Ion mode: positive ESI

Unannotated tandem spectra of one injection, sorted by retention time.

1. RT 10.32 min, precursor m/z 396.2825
- > 50 %: 113.0731, 394.2236
- 20–50 %: 113.1363, 120.9889, 124.0108, 132.9871, 162.9741, 191.0148, 192.0363, 207.0174, 227.0421, 233.0451, 265.0583, 270.7970, 290.9129, 356.0428, 365.1540, 394.2663

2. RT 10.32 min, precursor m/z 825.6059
- > 50 %: 757.6183, 758.6197
- 5–20 %: 85.1026, 101.0719, 149.0586, 215.1461, 265.9607, 553.0425, 678.1365, 725.4792, 757.3801, 757.5225, 758.5387, 759.6164, 759.7044, 783.0518, 786.1549, 822.8942

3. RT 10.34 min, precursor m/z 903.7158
- > 50 %: 903.7115
- 5–20 %: 901.6359, 902.1246, 902.1859
- ≤ 5 %: 103.0145, 141.1779, 207.1089, 211.0807, 362.8961, 458.3104, 733.4749, 735.6107, 882.6048, 887.1155, 900.2944, 900.6693, 900.9265, 901.5521

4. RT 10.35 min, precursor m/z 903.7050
- > 50 %: 903.7060
- 5–20 %: 901.6356, 902.1460
- ≤ 5 %: 82.9447, 294.9105, 396.7791, 429.0194, 447.2895, 505.3431, 635.5059, 730.4915, 818.5651, 841.7908, 859.3148, 901.1347, 901.3474, 901.7192, 901.7647

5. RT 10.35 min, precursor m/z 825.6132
- > 50 %: 757.6140
- 20–50 %: 758.6246
- 5–20 %: 273.1862, 396.2777, 627.0610, 641.3986, 759.6222, 822.8959
- ≤ 5 %: 369.3787, 503.3130, 609.3804, 641.4412, 670.4936, 755.1423, 760.6589, 780.6056, 791.5565, 822.9390

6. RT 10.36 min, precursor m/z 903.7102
- > 50 %: 903.7067
- 5–20 %: 900.2997, 901.6378, 902.1312
- ≤ 5 %: 137.0597, 277.2055, 310.8770, 332.2114, 333.9529, 346.1629, 415.3424, 547.4053, 628.4387, 791.5718, 875.9354, 899.8280, 901.5853, 901.9081

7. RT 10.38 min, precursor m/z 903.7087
- > 50 %: 903.7104
- 5–20 %: 900.6176, 901.6257, 902.1299
- ≤ 5 %: 124.0865, 148.9370, 314.1790, 322.2104, 777.2149, 789.8785, 791.8688, 793.2738, 842.2442, 850.2245, 900.7690, 900.9410, 901.2722, 901.7195

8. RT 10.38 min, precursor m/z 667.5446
- > 50 %: 667.5511
- 5–20 %: 108.0841, 231.0559, 311.1114, 664.9367
- ≤ 5 %: 83.0728, 122.0346, 147.9974, 188.9392, 360.0540, 394.3063, 449.2986, 495.3157, 511.2221, 619.4473, 664.4351, 665.4724, 665.8135

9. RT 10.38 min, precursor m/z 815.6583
- > 50 %: 757.6099, 758.6212, 813.6425, 815.6508
- 5–20 %: 124.0874, 261.1273, 280.1881, 418.7901, 451.4665, 759.6132, 760.1729, 766.0187, 785.5508, 811.5493, 811.5914, 811.8135, 813.4702, 813.9124

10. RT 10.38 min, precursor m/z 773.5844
- > 50 %: 773.5911
- 5–20 %: 176.1204, 221.1133, 337.2042, 470.9796, 489.3118, 584.1874, 604.1860, 692.9667, 706.6547, 718.7750, 757.2604, 769.6320, 769.8394, 770.6145, 771.0459, 771.3418, 771.6326

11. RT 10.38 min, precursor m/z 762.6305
- > 50 %: 758.6201, 759.6231
- 5–20 %: 760.6268

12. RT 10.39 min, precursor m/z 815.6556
- > 50 %: 813.6454, 815.6576
- 20–50 %: 757.6209
- 5–20 %: 369.1857, 758.6223, 811.6284
- ≤ 5 %: 115.0765, 143.1066, 173.0750, 278.7607, 307.7009, 444.2708, 700.0037, 761.1462, 796.5327, 797.2882, 811.5688, 812.4133

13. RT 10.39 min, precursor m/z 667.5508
- > 50 %: 667.5512
- 5–20 %: 111.1179, 132.9968, 218.1022, 310.2926, 329.0284, 342.2686, 342.7753, 390.2582, 398.7821, 463.9769, 487.3768, 499.0784, 531.3293, 563.3701, 613.0993, 664.4403, 665.4362

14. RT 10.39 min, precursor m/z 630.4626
- > 50 %: 630.4702
- 5–20 %: 118.0941, 172.9846, 181.0780, 191.0644, 231.2078, 261.1517, 269.1375, 288.8352, 295.1236, 318.9868, 329.1172, 424.0791, 463.4113, 466.3909, 600.4864, 627.4103, 628.4600

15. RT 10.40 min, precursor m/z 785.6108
- > 50 %: 785.6127
- 5–20 %: 108.0871, 181.0438, 325.2517, 361.2754, 367.2010, 639.5059, 685.9586, 737.4941, 741.5814, 768.2661, 781.4823, 781.5327, 781.6428, 782.6217, 782.8604, 783.5395, 784.0887

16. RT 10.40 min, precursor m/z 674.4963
- > 50 %: 674.4953
- 5–20 %: 119.0792, 151.0367, 191.0065, 217.1016, 289.2258, 307.1814, 336.8801, 351.2257, 361.1993, 377.3341, 389.2640, 423.3338, 487.0877, 560.5296, 594.0452
- ≤ 5 %: 268.9876, 339.9663

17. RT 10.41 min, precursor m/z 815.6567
- > 50 %: 815.6583
- 20–50 %: 813.6384
- 5–20 %: 757.6267, 758.6233
- ≤ 5 %: 296.1556, 506.8207, 525.3533, 641.6874, 726.0355, 734.0047, 760.1825, 797.0914, 811.6157, 812.1980, 812.7187, 813.0790, 813.4806, 813.9120

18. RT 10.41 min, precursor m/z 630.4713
- > 50 %: 630.4677
- 5–20 %: 101.0729, 123.0371, 125.1330, 165.0513, 251.1345, 370.8602, 387.1521, 501.0822, 621.4314, 628.5472, 628.9541
- ≤ 5 %: 193.0773, 200.9398, 254.1031, 373.1197, 619.3727, 626.5322

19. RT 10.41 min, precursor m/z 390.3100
- > 50 %: 390.3101
- 5–20 %: 178.1222, 198.1356, 387.8810, 388.3420
- ≤ 5 %: 221.0066, 224.0986, 325.0556, 333.1673, 367.0033, 387.2552

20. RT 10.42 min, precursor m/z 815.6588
- > 50 %: 815.6575
- 20–50 %: 813.6401
- ≤ 5 %: 186.1199, 251.1209, 253.1025, 370.9326, 577.2468, 625.9158, 633.9659, 745.4969, 757.6157, 758.5840, 780.4955, 797.2887, 811.5673, 811.7015, 813.0895, 813.5475

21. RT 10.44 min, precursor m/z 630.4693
- > 50 %: 630.4691
- ≤ 5 %: 129.0515, 190.1384, 267.8458, 285.1998, 293.1259, 308.0878, 308.2941, 345.0656, 371.1696, 436.8805, 461.1827, 545.5473, 582.4655, 627.3021, 627.4067, 628.4272, 628.4992

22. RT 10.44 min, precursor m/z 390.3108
- > 50 %: 390.3083
- 5–20 %: 91.0553, 119.9552, 243.0007, 279.1581, 282.1141, 323.9885, 325.9818, 350.9941, 388.2348, 388.2784
- ≤ 5 %: 178.9016, 388.3611

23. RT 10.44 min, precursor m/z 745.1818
- > 50 %: 741.5928, 745.1783
- 20–50 %: 743.0341, 743.5300, 743.5663
- 5–20 %: 99.0810, 190.9946, 468.3040, 496.3383, 518.6696, 545.8587, 570.3983, 570.7246, 694.0737, 730.9611, 742.5200, 742.5987, 742.8412

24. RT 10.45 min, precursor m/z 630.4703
- > 50 %: 630.4688
- ≤ 5 %: 81.0271, 115.9678, 121.0634, 124.0856, 148.9707, 173.0640, 186.1258, 241.9598, 310.1354, 353.1245, 404.1407, 417.2351, 453.9455, 477.0436, 505.3224, 559.5167, 627.3067

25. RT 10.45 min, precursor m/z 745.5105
- > 50 %: 745.5074
- 5–20 %: 247.8286, 287.2057, 325.8785, 364.2457, 491.8700, 525.3444, 563.3905, 583.3878, 632.9357, 725.8554, 735.7098, 741.5795, 742.5099, 742.5809, 743.0089, 743.0646, 743.5796

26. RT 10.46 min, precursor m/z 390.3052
- > 50 %: 390.3083
- ≤ 5 %: 183.0193, 192.1300, 200.0085, 222.1109, 254.1518, 279.9722, 293.1688, 305.1817, 323.1101, 371.2240, 385.2746, 388.2602

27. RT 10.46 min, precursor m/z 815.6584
- > 50 %: 815.6586
- ≤ 5 %: 811.6924, 812.0862, 813.6442

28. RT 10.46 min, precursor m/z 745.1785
- > 50 %: 745.1783
- 5–20 %: 81.0361, 237.2155, 297.1342, 350.2710, 374.9204, 441.2963, 455.2990, 493.3293, 658.5332, 674.9732, 741.6000, 742.5228, 742.6047, 743.0132, 743.4155, 743.5186, 743.5756

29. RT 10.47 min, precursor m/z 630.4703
- > 50 %: 630.4707
- 5–20 %: 628.1151, 628.4485
- ≤ 5 %: 97.0675, 101.0684, 124.0429, 135.0064, 139.0287, 173.0787, 176.9750, 212.9981, 222.9133, 265.9919, 273.1487, 309.2158, 544.3902, 592.9831, 593.3199

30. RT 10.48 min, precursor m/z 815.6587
- > 50 %: 815.6588
- ≤ 5 %: 811.7119, 813.6448

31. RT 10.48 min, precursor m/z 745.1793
- > 50 %: 745.1767
- 5–20 %: 117.0901, 175.1350, 185.1319, 238.0823, 247.8298, 389.2605, 447.2848, 467.3121, 467.8420, 689.1178, 741.5906, 742.5123, 742.5837, 742.9989, 743.5069
- ≤ 5 %: 240.9711, 325.2091

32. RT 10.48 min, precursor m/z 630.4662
- > 50 %: 630.4656
- 5–20 %: 100.1237, 101.0727, 117.0936, 211.0906, 233.0728, 235.1291, 370.3808, 371.7841, 425.4133, 492.6509, 550.3654, 555.4200, 627.3418, 628.4456
- ≤ 5 %: 119.9563, 329.2293, 367.0787

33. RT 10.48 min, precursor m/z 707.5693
- > 50 %: 391.2932, 704.0139, 707.5770
- 20–50 %: 703.5069, 704.5065, 705.0398
- 5–20 %: 123.0516, 235.1197, 312.3029, 339.2501, 343.7668, 391.2441, 392.2959, 664.2579, 703.6307, 704.2452, 705.5194, 705.5668

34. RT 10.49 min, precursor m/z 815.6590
- > 50 %: 815.6589
- ≤ 5 %: 811.7044

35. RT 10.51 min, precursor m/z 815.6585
- > 50 %: 815.6588
